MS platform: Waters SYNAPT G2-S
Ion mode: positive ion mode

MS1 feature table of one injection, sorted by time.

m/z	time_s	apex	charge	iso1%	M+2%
514.293	977	3.1e2	-	-	-
365.219	977	2.9e2	-	-	-
531.308	977	2.2e2	-	-	-
447.245	977	4.0e2	-	-	-
353.235	977	2.2e2	-	-	-
425.231	978	2.3e2	-	-	-
343.215	978	3.4e2	-	-	-
308.226	978	3.1e2	-	-	-
513.300	979	4.0e2	-	-	-
447.254	979	2.2e2	-	-	-
176.122	980	2.5e2	-	-	-
330.197	980	2.3e2	-	-	-
491.267	981	3.4e2	1	46	-
365.229	981	2.3e2	-	-	-
343.219	981	3.2e2	2	48	-
365.223	982	2.8e2	-	-	-
129.100	982	2.5e2	-	-	-
171.145	982	2.4e2	-	-	-
301.670	982	2.3e2	-	-	-
387.242	982	2.1e2	-	-	-
365.723	982	2.0e2	-	-	-
364.726	983	3.0e2	-	-	-
394.297	983	2.2e2	-	-	-
308.223	984	2.3e2	-	-	-
403.228	984	2.1e2	-	-	-
581.322	984	2.5e2	-	-	-
365.228	984	2.1e2	-	-	-
343.219	985	4.1e2	-	-	-
291.130	985	3.7e2	-	-	-
514.288	985	2.5e2	-	-	-
205.160	986	4.1e2	-	-	-
353.237	986	2.2e2	-	-	-
425.230	986	2.1e2	-	-	-
402.723	986	3.9e2	-	-	-
343.214	986	3.4e2	-	-	-
170.126	987	4.2e2	-	-	-
291.134	987	2.6e2	-	-	-
98.974	987	3.7e2	-	-	-
301.671	987	3.0e2	-	-	-
386.738	987	2.8e2	-	-	-
